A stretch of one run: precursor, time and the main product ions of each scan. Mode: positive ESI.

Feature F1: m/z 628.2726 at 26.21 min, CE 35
- 314.1537 (68)
- 315.1504 (100)
- 349.8635 (17)
- 409.9090 (7)
- 415.2582 (4)
- 416.3384 (7)
- 432.0832 (5)
- 453.1918 (7)
- 584.3113 (5)
- 610.2786 (36)
- 619.1678 (7)

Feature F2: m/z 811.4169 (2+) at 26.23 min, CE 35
- 666.2300 (9)
- 666.9368 (5)
- 680.2454 (39)
- 680.9660 (11)
- 722.9722 (15)
- 736.9323 (100)
- 788.4553 (17)
- 793.6059 (8)
- 1066.3805 (7)
- 1164.4565 (7)
- 1165.5188 (17)
- 1166.4797 (5)
- 1222.4874 (7)

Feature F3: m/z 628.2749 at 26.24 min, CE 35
- 176.9705 (8)
- 194.8862 (5)
- 314.1620 (100)
- 315.2375 (91)
- 416.1755 (8)
- 466.1089 (6)
- 534.2087 (4)
- 538.6800 (9)
- 574.5966 (7)
- 600.5029 (5)
- 610.4213 (15)
- 611.2879 (5)

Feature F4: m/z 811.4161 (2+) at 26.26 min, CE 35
- 666.2167 (12)
- 666.9648 (5)
- 680.2592 (46)
- 680.9017 (13)
- 722.9348 (18)
- 727.8640 (5)
- 736.4521 (18)
- 737.0840 (100)
- 788.4968 (17)
- 793.9647 (7)
- 802.0123 (4)
- 1066.5156 (6)
- 1164.7100 (7)
- 1165.5852 (16)
- 1166.5251 (5)
- 1222.5898 (6)

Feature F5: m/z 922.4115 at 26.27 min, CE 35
- 322.1306 (28)
- 526.3584 (25)
- 619.4595 (32)
- 683.4114 (13)
- 707.6214 (49)
- 726.3527 (100)
- 729.5756 (9)
- 766.3448 (23)
- 789.8081 (40)
- 794.7116 (8)
- 823.1380 (11)
- 851.5411 (9)
- 865.6102 (20)
- 875.6395 (14)
- 904.4291 (55)

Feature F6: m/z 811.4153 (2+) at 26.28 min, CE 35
- 666.2844 (11)
- 666.9063 (5)
- 680.2029 (46)
- 680.8817 (13)
- 722.8013 (7)
- 723.4692 (5)
- 727.7390 (4)
- 728.4074 (4)
- 736.7753 (100)
- 737.4714 (32)
- 788.3232 (18)
- 788.9952 (7)
- 793.6518 (11)
- 1065.3896 (5)
- 1066.5222 (9)
- 1164.4657 (8)
- 1165.5214 (19)
- 1166.5457 (6)
- 1222.5581 (8)

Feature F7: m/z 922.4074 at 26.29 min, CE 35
- 421.3380 (10)
- 570.3044 (35)
- 601.2325 (19)
- 609.0428 (32)
- 612.0067 (20)
- 626.1851 (23)
- 741.4051 (18)
- 760.3817 (52)
- 773.1494 (48)
- 789.7477 (100)
- 802.5564 (29)
- 832.0169 (22)
- 851.1874 (38)
- 878.4087 (33)
- 904.0059 (11)
- 904.7455 (21)

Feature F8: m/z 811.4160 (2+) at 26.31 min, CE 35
- 665.7684 (5)
- 666.5226 (15)
- 680.2564 (57)
- 681.1002 (11)
- 722.8474 (15)
- 728.1111 (8)
- 736.7448 (100)
- 737.5823 (35)
- 788.5554 (27)
- 793.9892 (10)
- 802.2160 (5)
- 1065.4531 (4)
- 1066.4447 (4)
- 1164.4568 (7)
- 1165.5059 (17)
- 1166.5365 (6)
- 1222.5417 (9)

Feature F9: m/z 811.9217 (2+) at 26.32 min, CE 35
- 666.5538 (15)
- 680.2415 (21)
- 680.9986 (40)
- 722.7896 (4)
- 723.5536 (8)
- 737.1287 (100)
- 737.9875 (22)
- 788.9532 (21)
- 794.1739 (11)
- 802.7209 (4)
- 1066.4598 (4)
- 1067.3503 (6)
- 1164.5372 (5)
- 1165.5115 (10)
- 1166.5293 (14)
- 1223.5099 (5)

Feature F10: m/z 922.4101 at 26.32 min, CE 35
- 656.4387 (11)
- 666.1556 (34)
- 678.1935 (53)
- 707.3845 (8)
- 742.6413 (18)
- 760.3530 (16)
- 789.9662 (100)
- 804.6585 (8)
- 809.0948 (20)
- 818.0739 (9)
- 890.2178 (29)
- 904.2115 (41)
- 905.5837 (18)

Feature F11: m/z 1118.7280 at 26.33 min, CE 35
- 445.3665 (35)
- 648.0256 (73)
- 812.4774 (71)
- 1060.3695 (36)
- 1068.7206 (100)
- 1091.2097 (38)
- 1100.4929 (33)

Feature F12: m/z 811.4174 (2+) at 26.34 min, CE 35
- 666.2399 (14)
- 680.1992 (58)
- 681.0134 (17)
- 722.8019 (10)
- 723.5837 (7)
- 727.9643 (5)
- 728.7382 (4)
- 736.7866 (100)
- 737.4953 (39)
- 788.5220 (20)
- 793.9402 (10)
- 802.2814 (4)
- 1065.3979 (4)
- 1066.4188 (11)
- 1164.5074 (10)
- 1165.5894 (22)
- 1166.6672 (5)
- 1222.6696 (9)

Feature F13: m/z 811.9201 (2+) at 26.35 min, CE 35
- 666.1580 (10)
- 666.9946 (14)
- 680.3261 (44)
- 681.0685 (43)
- 722.6957 (9)
- 723.4859 (18)
- 728.6804 (6)
- 736.6270 (42)
- 737.3204 (100)
- 738.0394 (31)
- 789.0212 (28)
- 794.2339 (14)
- 996.4766 (4)
- 1066.4414 (5)
- 1067.3309 (7)
- 1164.4696 (7)
- 1165.5898 (11)
- 1166.4958 (19)
- 1222.7249 (8)
- 1223.5823 (7)

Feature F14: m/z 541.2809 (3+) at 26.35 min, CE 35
- 491.4005 (14)
- 509.7083 (10)
- 525.6309 (4)
- 680.0147 (5)
- 736.5519 (100)

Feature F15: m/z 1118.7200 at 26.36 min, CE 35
- 381.1753 (16)
- 624.2897 (40)
- 681.9503 (25)
- 957.5408 (33)
- 1086.4000 (100)

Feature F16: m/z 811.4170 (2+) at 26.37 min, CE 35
- 666.2176 (7)
- 680.3015 (46)
- 681.0406 (10)
- 723.0049 (13)
- 736.9199 (100)
- 788.5380 (19)
- 793.6406 (9)
- 1066.4851 (7)
- 1164.5646 (6)
- 1165.5173 (15)
- 1222.5315 (7)

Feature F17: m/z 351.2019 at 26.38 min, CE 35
- 107.0983 (8)
- 114.0951 (7)
- 139.0945 (9)
- 144.9505 (42)
- 155.1441 (20)
- 161.1381 (23)
- 162.9834 (24)
- 173.0702 (10)
- 188.9752 (11)
- 211.1512 (9)
- 221.1144 (8)
- 222.9594 (7)
- 231.2480 (20)
- 255.1055 (9)
- 259.2348 (27)
- 272.9853 (11)
- 281.9594 (9)
- 287.1199 (17)
- 287.9681 (14)
- 289.2563 (11)
- 293.1602 (10)
- 305.1121 (28)
- 313.2606 (12)
- 315.1329 (28)
- 319.3872 (7)
- 320.3492 (10)
- 333.2654 (100)
- 341.9223 (35)

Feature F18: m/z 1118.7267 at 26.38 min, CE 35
- 412.3619 (23)
- 490.0782 (20)
- 716.0926 (100)
- 828.3683 (53)
- 833.3126 (15)
- 927.1029 (42)
- 987.2589 (47)
- 1100.4519 (45)

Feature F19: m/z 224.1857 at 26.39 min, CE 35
- 182.8984 (34)
- 196.9833 (5)
- 207.0683 (100)
- 208.1231 (42)
- 211.1113 (5)
- 211.9884 (5)

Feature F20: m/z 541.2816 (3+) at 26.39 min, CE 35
- 491.3316 (12)
- 509.6848 (8)
- 525.6036 (5)
- 679.9936 (4)
- 736.4978 (100)

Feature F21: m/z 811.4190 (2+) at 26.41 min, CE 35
- 666.2545 (11)
- 680.2901 (46)
- 681.0672 (13)
- 723.0209 (14)
- 727.8499 (5)
- 736.4277 (21)
- 737.0546 (100)
- 788.5400 (22)
- 793.9164 (12)
- 1066.4143 (6)
- 1164.6309 (7)
- 1165.5574 (17)
- 1166.5154 (8)
- 1221.4835 (4)
- 1222.4929 (7)

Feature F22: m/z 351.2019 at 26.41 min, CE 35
- 109.0719 (46)
- 145.1292 (11)
- 153.1642 (13)
- 163.0157 (67)
- 189.2081 (49)
- 199.1770 (32)
- 217.2145 (14)
- 219.1721 (23)
- 220.1765 (34)
- 222.0714 (15)
- 223.1730 (39)
- 236.1707 (17)
- 245.1179 (18)
- 255.2263 (15)
- 277.2544 (11)
- 279.7202 (36)
- 288.3099 (41)
- 293.2852 (37)
- 296.2221 (18)
- 298.3037 (22)
- 299.3330 (15)
- 302.0612 (22)
- 305.0221 (15)
- 315.2197 (69)
- 319.8886 (21)
- 323.0031 (18)
- 333.1301 (100)
- 333.7571 (32)

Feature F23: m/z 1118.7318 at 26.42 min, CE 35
- 526.2516 (21)
- 536.9906 (26)
- 649.2214 (78)
- 1018.5640 (59)
- 1042.3033 (15)
- 1047.0699 (59)
- 1056.4614 (100)
- 1100.4050 (18)

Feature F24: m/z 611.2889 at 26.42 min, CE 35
- 174.1371 (4)
- 195.1584 (14)
- 196.2095 (9)
- 197.1869 (7)
- 236.1637 (7)
- 237.1581 (4)
- 365.2453 (6)
- 366.2556 (11)
- 367.2546 (11)
- 368.2739 (6)
- 369.2850 (8)
- 370.3286 (9)
- 397.2487 (39)
- 398.2354 (63)
- 399.1827 (89)
- 415.3651 (4)
- 437.0684 (14)
- 438.2026 (11)
- 448.3369 (22)
- 449.2169 (61)
- 450.2247 (100)
- 579.2556 (47)
- 593.1494 (8)
- 594.2489 (6)

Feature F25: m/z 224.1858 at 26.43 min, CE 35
- 168.1110 (8)
- 182.8928 (47)
- 197.0147 (6)
- 201.0722 (7)
- 203.1796 (28)
- 206.9890 (100)
- 208.0737 (49)
- 212.0364 (5)

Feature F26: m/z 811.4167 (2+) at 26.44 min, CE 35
- 666.2264 (10)
- 680.3976 (48)
- 722.7668 (10)
- 723.5247 (4)
- 728.0804 (4)
- 736.9139 (100)
- 788.3298 (12)
- 788.9556 (6)
- 793.6004 (11)
- 802.1321 (4)
- 1066.4918 (7)
- 1164.4672 (7)
- 1165.4948 (15)
- 1166.6011 (4)
- 1222.4417 (6)

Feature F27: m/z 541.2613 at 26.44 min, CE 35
- 404.7679 (8)
- 456.1364 (13)
- 482.0953 (13)
- 483.9139 (8)
- 489.3009 (5)
- 491.3691 (100)
- 497.6754 (22)
- 498.3131 (10)
- 509.7454 (65)
- 519.8000 (9)
- 525.0296 (6)
- 525.6755 (33)
- 529.2654 (11)
- 533.2531 (6)

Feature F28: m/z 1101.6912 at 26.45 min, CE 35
- 339.3242 (7)
- 485.3702 (15)
- 486.3371 (26)
- 487.2989 (5)
- 607.3925 (8)
- 608.3322 (12)
- 647.3543 (24)
- 648.2834 (31)
- 665.2271 (70)
- 666.2552 (100)
- 746.3896 (9)
- 835.2567 (6)
- 891.5306 (5)
- 892.5332 (15)
- 893.4585 (11)
- 971.5521 (6)
- 1044.4021 (25)
- 1084.6072 (40)

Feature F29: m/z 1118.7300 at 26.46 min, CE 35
- 855.7397 (97)
- 942.1118 (98)
- 1100.5349 (100)

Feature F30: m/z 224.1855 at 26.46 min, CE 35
- 182.9762 (31)
- 187.2322 (5)
- 207.0503 (100)
- 208.0467 (44)
- 209.9601 (7)

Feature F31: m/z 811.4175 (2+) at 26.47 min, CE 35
- 665.8770 (6)
- 666.5182 (15)
- 679.8283 (13)
- 680.4541 (55)
- 722.9893 (18)
- 736.8036 (100)
- 737.4211 (32)
- 788.5082 (26)
- 793.7125 (9)
- 794.5575 (5)
- 1066.4597 (8)
- 1164.4717 (6)
- 1165.4839 (17)
- 1166.5083 (7)
- 1222.5005 (8)
- 1223.5360 (4)

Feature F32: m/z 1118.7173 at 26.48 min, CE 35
- 411.4371 (44)
- 965.2343 (24)
- 1044.6143 (96)
- 1072.3466 (100)
- 1088.0254 (30)

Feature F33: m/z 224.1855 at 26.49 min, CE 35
- 158.9998 (6)
- 161.0206 (5)
- 177.9972 (5)
- 182.9791 (32)
- 196.9624 (8)
- 206.9910 (100)
- 208.1368 (47)

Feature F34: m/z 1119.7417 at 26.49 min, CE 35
- 319.4244 (5)
- 919.1005 (100)
- 1001.3264 (12)

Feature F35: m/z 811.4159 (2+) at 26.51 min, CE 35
- 666.1639 (12)
- 680.2580 (48)
- 680.8996 (15)
- 722.8264 (13)
- 723.6000 (4)
- 728.4995 (4)
- 736.7968 (100)
- 737.4780 (36)
- 788.4987 (20)
- 793.2432 (5)
- 794.0510 (9)
- 801.9922 (5)
- 1066.4390 (8)
- 1164.5665 (7)
- 1165.5474 (22)
- 1166.5621 (6)
- 1222.5082 (8)

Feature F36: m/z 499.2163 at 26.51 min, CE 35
- 161.1163 (10)
- 183.1454 (8)
- 187.1378 (12)
- 233.0879 (47)
- 249.1161 (25)
- 251.0637 (28)
- 299.2629 (12)
- 300.8654 (8)
- 319.3008 (15)
- 323.2304 (8)
- 324.3883 (11)
- 327.1701 (14)
- 351.1361 (8)
- 351.9672 (7)
- 376.9504 (45)
- 378.2797 (20)
- 419.2546 (36)
- 425.3391 (32)
- 426.1688 (15)
- 453.5374 (10)
- 457.1504 (7)
- 461.0102 (14)
- 463.1870 (18)
- 464.4038 (14)
- 467.5030 (27)
- 468.8564 (8)
- 471.5010 (20)
- 481.1212 (100)

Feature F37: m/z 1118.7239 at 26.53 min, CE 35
- 606.9030 (26)
- 738.4513 (28)
- 846.5374 (54)
- 921.3737 (50)
- 923.0570 (64)
- 1099.9324 (44)
- 1103.0491 (100)

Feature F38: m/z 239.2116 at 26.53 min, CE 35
- 86.1019 (6)
- 86.9836 (12)
- 89.0478 (17)
- 133.0057 (25)
- 137.0533 (13)
- 137.9590 (6)
- 147.0389 (15)
- 155.0750 (25)
- 157.1871 (9)
- 159.0534 (4)
- 165.2090 (15)
- 168.1107 (30)
- 171.0581 (10)
- 177.1110 (23)
- 179.1934 (6)
- 183.1952 (4)
- 184.9670 (4)
- 194.7962 (18)
- 196.1997 (10)
- 197.1329 (13)
- 198.0233 (12)
- 198.9472 (8)
- 201.8482 (32)
- 203.2023 (36)
- 211.2259 (38)
- 211.8780 (4)
- 219.2661 (7)
- 221.0832 (100)

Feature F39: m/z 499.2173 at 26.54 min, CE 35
- 197.2363 (7)
- 205.1212 (12)
- 213.1241 (13)
- 230.8892 (19)
- 233.1389 (67)
- 248.8616 (9)
- 251.0872 (100)
- 263.1656 (9)
- 284.6895 (18)
- 286.1083 (7)
- 289.2741 (5)
- 333.0093 (8)
- 337.0878 (10)
- 359.3004 (5)
- 366.0677 (5)
- 369.0770 (4)
- 377.3467 (12)
- 400.4268 (6)
- 405.3119 (22)
- 437.1344 (8)
- 438.7215 (8)
- 442.7531 (10)
- 445.1249 (7)
- 449.9309 (12)
- 457.2221 (6)
- 462.7989 (17)
- 463.4165 (14)
- 480.8216 (71)

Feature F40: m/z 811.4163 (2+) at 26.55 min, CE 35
- 666.2050 (13)
- 666.9708 (7)
- 679.9570 (15)
- 680.6477 (45)
- 722.5702 (4)
- 723.1747 (12)
- 728.6248 (5)
- 736.4118 (24)
- 737.0245 (100)
- 737.9383 (6)
- 788.4731 (22)
- 793.6806 (10)
- 802.1486 (5)
- 1065.4240 (6)
- 1066.4503 (8)
- 1164.5498 (8)
- 1165.5247 (19)
- 1166.4437 (7)
- 1222.5559 (8)

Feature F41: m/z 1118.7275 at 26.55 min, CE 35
- 486.1596 (95)
- 552.2708 (100)
- 584.4474 (74)
- 649.0854 (95)
- 682.2932 (36)
- 1100.3782 (29)

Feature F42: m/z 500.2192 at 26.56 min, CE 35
- 187.1839 (23)
- 205.2445 (11)
- 206.1751 (23)
- 211.2703 (13)
- 232.0378 (14)
- 233.1287 (29)
- 234.2857 (32)
- 248.8909 (25)
- 251.0516 (33)
- 252.0182 (52)
- 270.3398 (12)
- 292.2804 (16)
- 308.1371 (20)
- 319.2416 (13)
- 320.8619 (12)
- 336.8160 (36)
- 379.8878 (48)
- 385.3546 (16)
- 440.1948 (14)
- 453.9684 (31)
- 459.3414 (12)
- 463.0182 (16)
- 464.0861 (100)
- 467.5066 (35)
- 481.2418 (36)
- 482.1946 (52)
- 483.1859 (18)
- 490.7964 (47)

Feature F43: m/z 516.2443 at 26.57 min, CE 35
- 159.0362 (5)
- 187.1727 (15)
- 205.1255 (5)
- 231.0823 (9)
- 233.1280 (100)
- 248.9642 (6)
- 251.0805 (5)
- 434.9581 (5)
- 444.1227 (4)
- 444.9886 (34)
- 462.5527 (18)
- 463.1742 (31)
- 479.5169 (4)
- 480.9230 (66)
- 498.1421 (5)
- 498.9318 (20)

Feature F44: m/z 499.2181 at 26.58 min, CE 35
- 145.0503 (9)
- 159.0869 (6)
- 172.9805 (11)
- 187.1199 (14)
- 205.2415 (8)
- 213.0829 (6)
- 231.2357 (7)
- 233.0902 (64)
- 249.0653 (27)
- 251.1189 (100)
- 305.9182 (8)
- 319.3496 (11)
- 331.0838 (6)
- 377.2385 (8)
- 389.1731 (4)
- 405.3402 (6)
- 432.3989 (4)
- 435.3915 (6)
- 463.2737 (35)
- 481.1171 (76)
- 482.3144 (8)

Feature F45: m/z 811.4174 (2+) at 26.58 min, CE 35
- 666.2219 (15)
- 680.2138 (51)
- 681.0235 (14)
- 722.7324 (14)
- 723.5220 (6)
- 728.1132 (8)
- 736.7353 (100)
- 737.4250 (42)
- 788.3635 (15)
- 789.1195 (12)
- 793.6241 (12)
- 794.4278 (4)
- 1065.4131 (5)
- 1066.4768 (11)
- 1164.4817 (8)
- 1165.4937 (22)
- 1166.5605 (7)
- 1222.4529 (7)

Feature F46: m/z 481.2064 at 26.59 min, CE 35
- 157.1828 (9)
- 187.1582 (36)
- 204.8838 (14)
- 213.0561 (13)
- 231.0979 (47)
- 233.0728 (100)
- 245.2412 (6)
- 251.0186 (8)
- 289.2388 (32)
- 307.1169 (14)
- 313.0577 (9)
- 319.0638 (9)
- 341.1730 (8)
- 357.2289 (9)
- 381.4085 (7)
- 392.9945 (14)
- 396.3475 (16)
- 399.8949 (6)
- 403.1077 (7)
- 407.8106 (7)
- 417.1413 (13)
- 419.0835 (23)
- 435.3018 (19)
- 440.0567 (37)
- 445.2029 (28)
- 454.4356 (6)
- 457.9573 (18)
- 463.1552 (81)

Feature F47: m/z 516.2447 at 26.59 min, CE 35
- 187.1516 (16)
- 205.0903 (5)
- 231.0608 (6)
- 233.2160 (100)
- 248.9438 (6)
- 250.9867 (6)
- 435.0090 (6)
- 444.2402 (7)
- 444.9252 (36)
- 463.0159 (46)
- 480.8642 (57)
- 498.0053 (7)
- 498.8398 (19)

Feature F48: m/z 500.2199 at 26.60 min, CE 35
- 175.1817 (9)
- 177.2127 (10)
- 178.0269 (13)
- 206.1822 (16)
- 233.1588 (44)
- 234.2322 (27)
- 251.1277 (17)
- 252.1907 (49)
- 308.0351 (11)
- 331.3926 (14)
- 365.9929 (10)
- 372.3950 (9)
- 405.0679 (13)
- 409.8513 (16)
- 426.4306 (15)
- 432.2402 (33)
- 437.4776 (11)
- 440.4108 (12)
- 446.4671 (27)
- 452.9622 (11)
- 454.1706 (16)
- 464.2667 (16)
- 475.4052 (21)
- 481.9732 (100)
- 482.6733 (13)
- 484.2214 (11)
- 488.3167 (49)
- 491.2825 (54)

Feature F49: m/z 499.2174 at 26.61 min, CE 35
- 144.0990 (7)
- 163.0556 (5)
- 177.2205 (6)
- 187.1503 (18)
- 205.2112 (25)
- 228.7403 (9)
- 231.0634 (14)
- 233.1352 (42)
- 247.2259 (5)
- 249.0798 (6)
- 251.0527 (28)
- 317.1765 (7)
- 319.1474 (6)
- 320.8132 (7)
- 323.1236 (9)
- 337.2930 (5)
- 356.9764 (4)
- 373.3206 (6)
- 375.3558 (10)
- 393.1423 (4)
- 401.0534 (5)
- 453.2410 (8)
- 461.3498 (8)
- 463.1905 (49)
- 470.4354 (6)
- 481.0053 (100)
- 490.4117 (23)

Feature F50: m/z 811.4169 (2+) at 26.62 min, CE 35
- 666.4601 (14)
- 680.2785 (41)
- 680.9850 (15)
- 723.0053 (15)
- 736.9182 (100)
- 788.5024 (20)
- 793.5817 (8)
- 794.3763 (4)
- 1066.4932 (6)
- 1164.4974 (6)
- 1165.5862 (19)
- 1222.5214 (8)

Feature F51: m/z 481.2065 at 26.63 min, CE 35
- 205.1146 (9)
- 211.1198 (5)
- 215.2010 (10)
- 231.2140 (14)
- 233.1874 (34)
- 251.0203 (8)
- 277.2653 (7)
- 289.1283 (16)
- 318.9829 (11)
- 341.4052 (6)
- 344.1852 (7)
- 357.2797 (11)
- 377.3463 (6)
- 383.3219 (9)
- 396.2472 (22)
- 400.1602 (5)
- 419.2756 (23)
- 421.2911 (12)
- 433.3083 (4)
- 435.1526 (22)
- 440.0181 (31)
- 444.9952 (5)
- 459.1452 (22)
- 463.0692 (100)
- 471.9373 (13)

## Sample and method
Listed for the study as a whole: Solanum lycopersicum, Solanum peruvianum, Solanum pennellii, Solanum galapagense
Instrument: LTQ-FT (Thermo Fisher Scientific)
Sample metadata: organism: Solanum habrochaites; tissue: fruit; cultivar: LA1777
Study: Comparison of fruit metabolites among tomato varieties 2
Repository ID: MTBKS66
